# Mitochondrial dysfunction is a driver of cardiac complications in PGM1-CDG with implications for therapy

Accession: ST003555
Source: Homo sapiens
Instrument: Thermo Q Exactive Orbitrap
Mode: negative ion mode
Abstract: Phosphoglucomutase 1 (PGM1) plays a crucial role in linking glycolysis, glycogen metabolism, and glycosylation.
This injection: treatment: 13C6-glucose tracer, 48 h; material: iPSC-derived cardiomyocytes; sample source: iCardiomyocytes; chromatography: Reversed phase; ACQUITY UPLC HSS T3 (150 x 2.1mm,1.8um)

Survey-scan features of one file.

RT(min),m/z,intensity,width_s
20.56,144.103,1.1e6,63
20.56,129.019,5.5e5,103
20.57,250.108,7.1e5,24
20.61,159.103,1.7e7,14
20.66,399.323,1.5e6,46
20.67,116.929,1.7e7,3
20.68,147.030,1.8e6,7
20.70,296.186,4.7e5,24
20.72,130.944,1.5e7,9
20.74,141.017,1.6e7,2
20.75,96.960,1.0e6,54
20.76,141.092,1.7e7,4
20.77,141.017,1.5e7,12
20.79,508.999,1.0e6,19
20.79,527.971,9.3e5,37
20.80,510.003,2.4e6,18
20.80,532.988,1.4e6,33
20.81,147.030,1.7e6,10
20.81,193.026,1.0e6,25
20.81,159.099,9.2e5,6
20.82,133.014,4.1e6,69
20.82,191.020,3.0e6,31
20.83,141.092,1.4e7,12
20.85,212.075,1.7e7,31
20.85,159.106,8.2e5,9
20.86,161.109,5.2e5,20
20.90,130.944,1.0e7,5
20.90,499.412,5.8e5,19
20.92,319.212,2.1e6,12
20.92,147.030,1.5e6,5
20.92,241.106,1.0e6,30
20.93,244.939,5.7e5,29
20.94,159.107,8.9e5,6
20.97,116.929,9.3e6,2
20.97,175.061,7.4e5,99
20.98,142.124,7.8e6,6
20.98,242.140,2.2e6,18
21.00,141.017,1.1e7,3
21.01,141.092,8.8e6,2
21.02,141.017,1.2e7,5
21.04,142.124,8.2e6,10
21.04,119.035,5.2e6,198
21.04,186.114,5.1e6,23
21.04,133.014,3.9e6,16
21.08,200.859,5.8e5,30
21.13,141.092,7.0e6,14
21.14,141.017,1.3e7,5
21.14,130.944,1.1e7,3
21.14,184.098,4.4e6,17
21.14,147.030,9.3e5,7
21.14,256.119,6.1e5,72
21.19,141.017,1.3e7,3
21.20,130.944,1.0e7,4
21.27,141.017,1.3e7,6
21.30,99.009,5.3e5,18
21.31,141.017,1.4e7,4
21.32,130.944,1.2e7,4
21.35,243.124,4.8e5,20
21.37,157.087,8.4e6,5
21.39,287.242,5.8e5,33
21.41,128.108,8.4e5,18
21.41,147.030,5.4e5,4
21.42,157.087,1.3e7,3
21.43,286.238,3.3e6,32
21.43,464.105,1.3e6,68
21.46,147.030,5.6e5,7
21.47,113.097,4.2e6,19
21.47,143.071,2.7e6,19
21.47,212.166,1.5e6,29
21.47,239.090,5.7e5,19
21.49,326.197,7.4e5,23
21.53,207.012,1.7e6,13
21.55,201.113,7.3e5,20
21.55,147.030,5.8e5,2
21.58,130.087,5.6e5,86
21.60,244.155,1.4e7,16
21.60,214.109,1.1e6,38
21.61,130.944,1.4e7,19
21.69,252.124,5.3e5,31
21.71,210.150,1.4e7,24
21.72,130.944,1.3e7,2
21.75,173.082,4.8e6,16
21.77,286.166,1.9e6,24
21.77,216.124,1.9e6,14
21.77,271.155,9.8e5,25
21.78,147.030,6.9e5,12
21.79,184.098,9.1e6,15
21.82,130.944,1.5e7,2
21.82,116.929,1.1e7,51
21.84,198.150,1.1e6,27
21.84,185.101,8.9e5,14
21.84,172.106,5.5e5,20
21.87,218.140,7.5e6,40
21.88,130.944,1.5e7,10
21.88,116.929,1.1e7,4
21.88,171.103,5.4e6,20
21.88,204.124,5.3e5,115
21.90,156.103,1.4e7,6
21.91,240.070,7.2e5,14
21.92,128.108,3.3e6,16
